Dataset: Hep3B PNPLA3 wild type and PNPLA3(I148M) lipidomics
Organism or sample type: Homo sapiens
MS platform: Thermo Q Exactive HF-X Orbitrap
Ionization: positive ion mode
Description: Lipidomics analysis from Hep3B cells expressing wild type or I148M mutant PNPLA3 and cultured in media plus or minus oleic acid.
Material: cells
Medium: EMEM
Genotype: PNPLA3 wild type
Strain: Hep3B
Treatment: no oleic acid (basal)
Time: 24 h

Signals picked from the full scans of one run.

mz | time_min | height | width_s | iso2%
656.634 | 21.99 | 1.1e6 | 5 | -
1935.842 | 21.99 | 1.1e6 | 6 | -
1625.511 | 21.99 | 8.0e5 | 5 | 77
1278.208 | 21.99 | 7.6e5 | 6 | -
1326.207 | 21.99 | 6.1e5 | 4 | -
420.332 | 21.99 | 5.8e5 | 16 | -
302.790 | 21.99 | 5.5e5 | 19 | -
233.716 | 21.99 | 5.5e5 | 8 | -
1321.249 | 22.01 | 5.9e6 | 5 | 56
1335.265 | 22.01 | 1.6e6 | 5 | -
1960.855 | 22.01 | 1.4e6 | 4 | -
1573.481 | 22.01 | 7.8e5 | 4 | -
1347.265 | 22.02 | 3.1e6 | 4 | 63
1411.296 | 22.02 | 1.9e6 | 5 | 49
633.581 | 22.02 | 1.4e6 | 6 | -
204.098 | 22.02 | 6.8e5 | 198 | -
371.315 | 22.02 | 5.8e5 | 39 | -
990.905 | 22.04 | 4.3e6 | 8 | 26
955.808 | 22.04 | 3.2e6 | 8 | 25
1437.311 | 22.04 | 1.5e6 | 4 | 72
1851.725 | 22.04 | 1.5e6 | 7 | 79
777.651 | 22.04 | 1.5e6 | 4 | -
565.566 | 22.04 | 1.4e6 | 159 | -
778.655 | 22.04 | 1.2e6 | 4 | -
926.579 | 22.04 | 1.2e6 | 6 | -
943.292 | 22.04 | 1.1e6 | 6 | -
605.550 | 22.04 | 1.0e6 | 5 | -
1689.541 | 22.04 | 1.0e6 | 9 | 80
383.330 | 22.04 | 9.2e5 | 6 | -
927.570 | 22.04 | 7.8e5 | 4 | -
743.678 | 22.04 | 5.7e5 | 192 | -
639.582 | 22.05 | 8.5e5 | 189 | -
504.041 | 22.05 | 8.4e5 | 112 | -
246.243 | 22.05 | 6.1e5 | 20 | -
703.626 | 22.07 | 6.1e6 | 228 | -
699.604 | 22.07 | 3.2e6 | 193 | -
666.658 | 22.07 | 2.0e6 | 189 | -
1027.912 | 22.07 | 1.1e6 | 28 | -
803.668 | 22.07 | 1.0e6 | 5 | -
352.246 | 22.07 | 8.6e5 | 190 | -
1715.558 | 22.07 | 8.4e5 | 5 | -
746.563 | 22.07 | 7.6e5 | 193 | -
825.725 | 22.07 | 5.9e5 | 5 | -
607.566 | 22.08 | 2.2e6 | 5 | -
1825.712 | 22.08 | 9.3e5 | 5 | 97
760.693 | 22.08 | 7.3e5 | 13 | -
734.681 | 22.08 | 6.8e5 | 5 | -
1053.930 | 22.08 | 5.9e5 | 14 | -
575.503 | 22.08 | 5.6e5 | 7 | -
635.597 | 22.10 | 4.2e6 | 5 | 10
964.892 | 22.10 | 3.3e6 | 5 | -
929.792 | 22.10 | 1.9e6 | 5 | 32
668.617 | 22.10 | 1.8e6 | 187 | -
579.535 | 22.10 | 1.8e6 | 5 | -
549.487 | 22.10 | 9.1e5 | 6 | -
1800.698 | 22.10 | 6.5e5 | 4 | -
681.594 | 22.10 | 6.1e5 | 192 | -
1038.941 | 22.11 | 2.6e6 | 12 | -
704.630 | 22.11 | 1.6e6 | 225 | -
1283.235 | 22.11 | 9.2e5 | 5 | -
1024.926 | 22.11 | 7.2e5 | 15 | -
566.570 | 22.11 | 6.7e5 | 40 | -
1548.469 | 22.11 | 6.6e5 | 5 | -
878.854 | 22.11 | 6.2e5 | 5 | -
663.633 | 22.13 | 1.3e6 | 6 | -
1005.877 | 22.13 | 9.0e5 | 4 | -
523.472 | 22.13 | 5.8e5 | 5 | -
1295.234 | 22.14 | 3.7e6 | 5 | 59
1935.839 | 22.14 | 7.8e5 | 4 | -
1301.192 | 22.14 | 7.3e5 | 3 | -
979.866 | 22.16 | 4.0e6 | 5 | 22
876.801 | 22.16 | 1.8e6 | 22 | -
1030.936 | 22.16 | 1.4e6 | 6 | 31
995.840 | 22.16 | 9.5e5 | 5 | 27
848.769 | 22.16 | 8.2e5 | 17 | -
1361.281 | 22.16 | 7.9e5 | 5 | -
1362.284 | 22.17 | 1.1e6 | 4 | -
675.627 | 22.17 | 9.1e5 | 9 | -
1004.923 | 22.19 | 1.1e6 | 5 | -
953.850 | 22.20 | 2.3e6 | 7 | 27
1026.941 | 22.20 | 9.0e5 | 10 | -
969.827 | 22.20 | 5.7e5 | 8 | -
850.785 | 22.22 | 1.6e6 | 17 | -
1090.973 | 22.22 | 9.1e5 | 5 | -
969.891 | 22.22 | 6.8e5 | 28 | -
904.829 | 22.22 | 6.5e5 | 10 | -
822.754 | 22.22 | 6.2e5 | 25 | -
1064.957 | 22.23 | 2.2e6 | 10 | 33
877.804 | 22.23 | 1.1e6 | 26 | -
918.884 | 22.23 | 1.1e6 | 15 | -
902.817 | 22.23 | 8.7e5 | 22 | -
256.263 | 22.25 | 9.0e5 | 194 | -
679.635 | 22.25 | 8.2e5 | 28 | -
285.242 | 22.25 | 8.2e5 | 41 | -
942.884 | 22.25 | 6.5e5 | 5 | -
1349.282 | 22.26 | 3.6e6 | 5 | 48
1047.982 | 22.26 | 2.6e6 | 5 | 36
1358.270 | 22.26 | 1.6e6 | 5 | 44
257.226 | 22.26 | 1.1e6 | 5 | -
287.273 | 22.26 | 9.3e5 | 5 | -
259.242 | 22.26 | 7.7e5 | 5 | -
273.257 | 22.26 | 6.6e5 | 4 | -
233.226 | 22.26 | 5.6e5 | 5 | -
219.211 | 22.26 | 5.5e5 | 5 | -
1380.248 | 22.28 | 3.3e6 | 6 | 55
723.678 | 22.28 | 2.3e6 | 5 | -
752.691 | 22.28 | 1.0e6 | 5 | -
229.195 | 22.28 | 7.2e5 | 5 | -
739.572 | 22.28 | 6.5e5 | 5 | -
892.869 | 22.29 | 5.4e6 | 6 | 22
1401.313 | 22.29 | 2.4e6 | 6 | 75
722.681 | 22.29 | 2.0e6 | 5 | -
619.602 | 22.29 | 1.3e6 | 6 | -
1694.578 | 22.29 | 7.8e5 | 5 | -
748.696 | 22.31 | 5.5e6 | 5 | 17
1036.927 | 22.31 | 1.6e6 | 4 | -
1019.896 | 22.32 | 3.7e6 | 4 | 27
1041.957 | 22.32 | 2.9e6 | 6 | 27
715.661 | 22.32 | 1.7e6 | 6 | -
1035.872 | 22.32 | 1.2e6 | 4 | 30
593.586 | 22.32 | 1.2e6 | 7 | -
1070.969 | 22.32 | 1.1e6 | 4 | -
384.326 | 22.32 | 1.1e6 | 192 | -
732.550 | 22.32 | 8.5e5 | 197 | -
1667.560 | 22.32 | 7.3e5 | 6 | -
927.832 | 22.32 | 6.9e5 | 4 | -
1044.952 | 22.34 | 4.2e6 | 4 | 31
1009.855 | 22.34 | 3.6e6 | 4 | 27
1038.940 | 22.34 | 3.0e6 | 7 | -
1960.824 | 22.34 | 1.4e6 | 4 | -
717.612 | 22.34 | 1.1e6 | 165 | -
989.809 | 22.34 | 8.5e5 | 7 | -
1031.976 | 22.34 | 8.4e5 | 7 | -
998.079 | 22.34 | 6.5e5 | 10 | -
866.853 | 22.35 | 2.6e6 | 4 | 27
1040.954 | 22.35 | 2.5e6 | 9 | -
1641.544 | 22.37 | 1.3e6 | 6 | 65
780.671 | 22.37 | 6.1e5 | 4 | -
689.643 | 22.38 | 2.9e6 | 12 | -
1427.328 | 22.38 | 2.9e6 | 5 | 62
259.242 | 22.38 | 1.2e6 | 5 | -
383.367 | 22.38 | 1.2e6 | 11 | -
661.612 | 22.38 | 9.3e5 | 5 | -
229.195 | 22.38 | 7.9e5 | 5 | -
214.386 | 22.38 | 7.5e5 | 14 | -
779.668 | 22.38 | 7.5e5 | 4 | -
579.535 | 22.38 | 7.2e5 | 4 | -
697.661 | 22.38 | 7.1e5 | 5 | -
1306.239 | 22.40 | 4.9e6 | 5 | 44
243.211 | 22.40 | 1.6e6 | 5 | -
257.226 | 22.40 | 1.3e6 | 5 | -
282.279 | 22.40 | 9.7e5 | 189 | -
214.384 | 22.40 | 9.4e5 | 20 | -
273.257 | 22.40 | 8.8e5 | 5 | -
219.650 | 22.40 | 7.7e5 | 5 | -
1021.965 | 22.40 | 7.3e5 | 4 | -
247.242 | 22.40 | 7.0e5 | 7 | -
737.696 | 22.40 | 5.9e5 | 5 | -
203.179 | 22.40 | 5.7e5 | 13 | -
219.761 | 22.40 | 5.7e5 | 5 | -
691.651 | 22.40 | 5.6e5 | 9 | -
201.164 | 22.40 | 5.5e5 | 4 | -
746.658 | 22.41 | 3.9e6 | 184 | -
1328.218 | 22.41 | 3.5e6 | 5 | 59
1980.838 | 22.41 | 1.7e6 | 5 | -
215.179 | 22.41 | 1.1e6 | 7 | -
287.273 | 22.41 | 9.2e5 | 6 | -
1453.340 | 22.41 | 8.0e5 | 5 | 102
468.389 | 22.41 | 6.5e5 | 191 | -
367.286 | 22.41 | 6.2e5 | 4 | -
739.703 | 22.41 | 5.4e5 | 39 | -
1615.525 | 22.43 | 1.3e6 | 6 | 84
313.143 | 22.43 | 1.3e6 | 47 | -
1005.857 | 22.43 | 9.4e5 | 23 | -
603.535 | 22.43 | 8.1e5 | 5 | -
1363.296 | 22.43 | 7.3e5 | 6 | 95
438.227 | 22.43 | 5.6e5 | 180 | -
805.682 | 22.43 | 5.4e5 | 4 | -
1012.925 | 22.44 | 2.8e6 | 5 | -
690.647 | 22.46 | 1.7e6 | 11 | -
971.698 | 22.46 | 9.9e5 | 6 | -
954.243 | 22.46 | 8.9e5 | 7 | -
1933.806 | 22.46 | 6.8e5 | 5 | -
1018.936 | 22.47 | 4.8e6 | 6 | 23
577.519 | 22.47 | 2.6e6 | 5 | -
1907.789 | 22.47 | 2.1e6 | 4 | 86
983.831 | 22.47 | 1.6e6 | 8 | -
972.721 | 22.47 | 6.2e5 | 8 | -
955.226 | 22.47 | 5.6e5 | 8 | -
985.839 | 22.49 | 7.1e5 | 4 | -
1881.773 | 22.50 | 1.0e6 | 4 | 109
710.682 | 22.50 | 5.9e5 | 6 | -
1028.961 | 22.52 | 3.9e6 | 6 | 34
663.628 | 22.52 | 3.6e6 | 7 | -
957.825 | 22.52 | 2.4e6 | 5 | 27
906.886 | 22.52 | 1.1e6 | 5 | 26
1855.758 | 22.52 | 7.8e5 | 4 | 75
992.921 | 22.53 | 3.2e6 | 5 | 25
551.503 | 22.53 | 1.6e6 | 5 | -
1064.959 | 22.53 | 6.6e5 | 4 | -
